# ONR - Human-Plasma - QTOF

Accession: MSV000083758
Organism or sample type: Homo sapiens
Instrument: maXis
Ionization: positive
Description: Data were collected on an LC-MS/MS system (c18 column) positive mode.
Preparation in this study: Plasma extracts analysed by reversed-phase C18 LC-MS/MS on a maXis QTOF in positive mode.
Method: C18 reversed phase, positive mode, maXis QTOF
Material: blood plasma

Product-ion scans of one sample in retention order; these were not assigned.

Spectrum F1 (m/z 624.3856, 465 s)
Ion m/z | height
:--- | :---
184.0737 | 0.043
477.9892 | 0.052
540.0065 | 0.120
622.0288 | 1.000

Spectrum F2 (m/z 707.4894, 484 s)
Ion m/z | height
:--- | :---
184.0732 | 1.000
185.0749 | 0.051
707.4881 | 0.763

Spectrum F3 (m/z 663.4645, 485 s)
Ion m/z | height
:--- | :---
184.0718 | 0.113
345.2318 | 0.026
425.2951 | 0.022
663.4676 | 1.000

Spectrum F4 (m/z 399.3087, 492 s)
Ion m/z | height
:--- | :---
86.0990 | 0.031
109.0997 | 0.033
311.2952 | 0.503
312.2968 | 0.165
331.2141 | 0.032
337.2035 | 0.041
339.2199 | 0.035
343.2192 | 0.097
399.3083 | 1.000

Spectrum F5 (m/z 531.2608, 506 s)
Ion m/z | height
:--- | :---
375.1696 | 0.132
529.3483 | 0.052
531.2610 | 1.000

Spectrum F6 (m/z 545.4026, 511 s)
Ion m/z | height
:--- | :---
111.1181 | 0.035
323.1908 | 0.026
375.1695 | 0.034
543.3987 | 0.033
545.4031 | 1.000

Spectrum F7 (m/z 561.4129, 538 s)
Ion m/z | height
:--- | :---
137.0591 | 0.052
184.0738 | 0.045
184.8890 | 0.074
282.2827 | 0.105
283.1973 | 0.064
310.3223 | 0.047
339.2541 | 0.043
525.3052 | 0.040
543.4038 | 0.055
559.1195 | 0.065
559.4182 | 0.496
559.5114 | 0.040
561.4141 | 1.000

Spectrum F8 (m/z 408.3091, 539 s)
Ion m/z | height
:--- | :---
81.0186 | 0.205
94.0258 | 0.212
108.0419 | 0.070
136.0728 | 0.141
137.0783 | 0.057
150.0872 | 0.174
151.0930 | 0.041
164.1047 | 0.232
165.1098 | 0.069
178.1208 | 0.288
192.1326 | 0.082
206.1517 | 0.185
220.1692 | 0.091
221.1741 | 0.118
222.1811 | 0.044
248.1660 | 0.071
250.1787 | 1.000
251.1823 | 0.131
266.1722 | 0.054
267.1724 | 0.046

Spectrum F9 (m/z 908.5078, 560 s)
Ion m/z | height
:--- | :---
146.9827 | 0.073
305.9820 | 1.000
306.9797 | 0.129
782.5516 | 0.049
808.5775 | 0.052
906.5007 | 0.051
908.5109 | 0.346

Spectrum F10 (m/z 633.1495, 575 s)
Ion m/z | height
:--- | :---
73.0464 | 0.024
208.0327 | 0.018
223.0653 | 0.025
224.0660 | 0.032
225.0635 | 0.018
283.2638 | 0.016
286.0121 | 0.019
287.0159 | 0.018
299.0654 | 0.042
355.0699 | 0.024
356.0628 | 0.021
357.0701 | 0.090
358.0678 | 0.017
459.2647 | 0.017
633.1503 | 1.000

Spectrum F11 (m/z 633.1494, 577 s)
Ion m/z | height
:--- | :---
223.0614 | 0.077
283.0587 | 0.051
301.0540 | 0.066
311.2961 | 0.096
355.0757 | 0.056
357.0729 | 0.051
631.4842 | 0.061
633.1489 | 1.000

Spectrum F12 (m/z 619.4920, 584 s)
Ion m/z | height
:--- | :---
287.9474 | 0.051
289.9462 | 0.077
291.9397 | 0.047
331.9511 | 0.093
333.9464 | 0.051
337.2366 | 0.110
339.2532 | 0.102
351.9639 | 0.091
393.9699 | 0.185
395.9666 | 0.043
413.9751 | 0.151
415.9703 | 0.143
455.9872 | 0.147
457.9829 | 0.079
475.9942 | 0.191
477.9901 | 0.385
540.0063 | 1.000
541.0054 | 0.091
558.0157 | 0.308
617.4739 | 0.163
619.4911 | 0.226

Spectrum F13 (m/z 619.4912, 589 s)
Ion m/z | height
:--- | :---
289.9430 | 0.045
291.9379 | 0.056
331.9522 | 0.098
337.2366 | 0.112
339.2510 | 0.702
340.2554 | 0.146
351.9606 | 0.090
353.9585 | 0.046
373.9626 | 0.044
393.9698 | 0.201
413.9776 | 0.113
415.9729 | 0.147
455.9885 | 0.140
457.9894 | 0.058
475.9943 | 0.167
477.9896 | 0.325
478.9864 | 0.064
540.0062 | 1.000
541.0076 | 0.051
558.0163 | 0.334
617.4742 | 0.166
619.4897 | 0.896

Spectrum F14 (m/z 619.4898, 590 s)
Ion m/z | height
:--- | :---
269.9379 | 0.042
287.9458 | 0.047
289.9434 | 0.053
331.9548 | 0.112
337.2371 | 0.117
339.2517 | 0.831
340.2547 | 0.152
351.9612 | 0.071
373.9661 | 0.040
393.9715 | 0.212
395.9656 | 0.041
413.9753 | 0.151
415.9742 | 0.108
455.9886 | 0.132
457.9828 | 0.057
475.9934 | 0.242
477.9911 | 0.340
540.0060 | 0.906
541.0042 | 0.055
558.0162 | 0.276
617.4762 | 0.260
619.4896 | 1.000

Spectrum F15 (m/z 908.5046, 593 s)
Ion m/z | height
:--- | :---
104.1058 | 0.044
184.0714 | 0.074
283.0194 | 0.116
303.9894 | 0.054
305.9808 | 1.000
306.9806 | 0.208
307.9799 | 0.122
603.5266 | 0.053
908.5130 | 0.418

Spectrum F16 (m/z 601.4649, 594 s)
Ion m/z | height
:--- | :---
184.8883 | 0.060
287.1589 | 0.027
598.4544 | 0.160
599.3326 | 0.030
599.4626 | 0.110
601.4664 | 1.000

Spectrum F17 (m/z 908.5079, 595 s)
Ion m/z | height
:--- | :---
86.0970 | 0.040
104.1079 | 0.057
184.0746 | 0.107
283.0200 | 0.138
303.9859 | 0.154
305.9805 | 1.000
306.9796 | 0.208
741.3958 | 0.062
906.5134 | 0.044
908.5065 | 0.485

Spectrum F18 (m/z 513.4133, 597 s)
Ion m/z | height
:--- | :---
163.0717 | 0.054
184.8908 | 0.041
295.1493 | 0.039
511.3828 | 0.048
513.4127 | 1.000

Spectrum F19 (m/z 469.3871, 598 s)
Ion m/z | height
:--- | :---
184.8888 | 0.138
466.5435 | 0.077
467.3627 | 0.045
469.3864 | 1.000

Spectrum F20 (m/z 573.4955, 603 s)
Ion m/z | height
:--- | :---
107.0860 | 0.059
181.0836 | 0.104
227.0924 | 0.053
284.8134 | 0.067
311.2923 | 0.071
571.4736 | 0.081
573.4958 | 1.000

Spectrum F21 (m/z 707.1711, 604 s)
Ion m/z | height
:--- | :---
184.0715 | 0.010
223.0672 | 0.019
224.0635 | 0.012
225.0601 | 0.013
281.0550 | 0.010
285.0107 | 0.014
286.0075 | 0.013
287.0095 | 0.017
299.0604 | 0.023
300.0617 | 0.010
341.0246 | 0.011
343.0156 | 0.012
355.0733 | 0.026
356.0739 | 0.029
357.0686 | 0.047
358.0702 | 0.017
360.0308 | 0.014
361.0314 | 0.014
371.1005 | 0.010
373.1032 | 0.021
431.0902 | 0.012
707.1677 | 1.000

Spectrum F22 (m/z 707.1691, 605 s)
Ion m/z | height
:--- | :---
223.0634 | 0.040
224.0663 | 0.021
225.0450 | 0.017
267.0003 | 0.012
285.0105 | 0.029
286.0115 | 0.016
287.0085 | 0.012
299.0617 | 0.024
301.0615 | 0.019
341.0209 | 0.016
342.0210 | 0.014
355.0700 | 0.053
356.0688 | 0.030
357.0688 | 0.056
358.0681 | 0.026
359.0313 | 0.020
360.0287 | 0.017
361.0262 | 0.025
362.0209 | 0.014
373.1013 | 0.016
431.0875 | 0.014
707.1685 | 1.000

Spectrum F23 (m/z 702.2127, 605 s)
Ion m/z | height
:--- | :---
149.0440 | 0.114
184.0739 | 0.330
223.0633 | 0.490
224.0655 | 0.121
225.0503 | 0.113
266.9992 | 0.125
281.0520 | 0.222
285.0099 | 0.194
297.0789 | 0.106
299.0624 | 0.483
300.0612 | 0.146
341.0177 | 0.257
342.0187 | 0.114
355.0692 | 1.000
356.0721 | 0.553
357.0731 | 0.205
359.0277 | 0.416
360.0292 | 0.172
371.1021 | 0.350
429.0883 | 0.204
430.0886 | 0.122
445.1185 | 0.100

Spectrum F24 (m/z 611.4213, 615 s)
Ion m/z | height
:--- | :---
80.9476 | 0.108
256.2336 | 0.059
267.1269 | 0.055
283.2628 | 0.155
284.8157 | 0.058
355.0746 | 0.065
608.3944 | 0.063
611.4266 | 1.000

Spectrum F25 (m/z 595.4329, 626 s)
Ion m/z | height
:--- | :---
80.9494 | 0.073
90.9774 | 0.064
107.9656 | 0.073
111.1205 | 0.054
123.0443 | 0.058
177.0923 | 0.077
195.1002 | 0.169
198.8618 | 0.056
284.8118 | 0.077
310.3135 | 0.070
423.3234 | 0.072
595.4335 | 1.000

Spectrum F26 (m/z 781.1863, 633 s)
Ion m/z | height
:--- | :---
184.0733 | 0.924
299.0612 | 0.051
355.0720 | 0.076
356.0726 | 0.047
357.0716 | 0.073
359.0294 | 0.052
371.1001 | 0.042
781.1866 | 1.000

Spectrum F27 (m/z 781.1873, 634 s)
Ion m/z | height
:--- | :---
86.0965 | 0.045
184.0735 | 1.000
223.0648 | 0.043
299.0637 | 0.047
355.0695 | 0.088
356.0726 | 0.063
357.0676 | 0.075
781.1866 | 0.957

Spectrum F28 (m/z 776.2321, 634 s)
Ion m/z | height
:--- | :---
73.0483 | 0.092
149.0457 | 0.133
184.0737 | 0.409
223.0641 | 0.271
224.0685 | 0.075
267.0001 | 0.123
281.0527 | 0.127
285.0081 | 0.168
286.0089 | 0.075
297.0813 | 0.107
299.0628 | 0.371
341.0161 | 0.173
355.0695 | 1.000
356.0701 | 0.332
357.0690 | 0.187
359.0289 | 0.264
360.0280 | 0.100
371.0988 | 0.260
372.1034 | 0.141
373.1007 | 0.077
429.0883 | 0.215
430.0898 | 0.100

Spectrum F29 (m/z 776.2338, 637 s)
Ion m/z | height
:--- | :---
73.0482 | 0.095
123.0413 | 0.082
184.0730 | 1.000
185.0794 | 0.078
223.0663 | 0.135
266.9960 | 0.074
281.0527 | 0.154
285.0103 | 0.206
297.0831 | 0.073
299.0638 | 0.305
341.0215 | 0.077
355.0688 | 0.625
356.0708 | 0.262
357.0717 | 0.082
359.0287 | 0.239
360.0277 | 0.074
371.1029 | 0.101
372.1011 | 0.114
373.0916 | 0.085
415.0346 | 0.094
429.0874 | 0.163
773.3879 | 0.065

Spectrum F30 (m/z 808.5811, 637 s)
Ion m/z | height
:--- | :---
146.9819 | 0.136
184.0732 | 1.000
185.0775 | 0.054
603.5422 | 0.049
625.5161 | 0.082
626.5251 | 0.055
749.5061 | 0.083
750.5115 | 0.044
808.5828 | 0.144
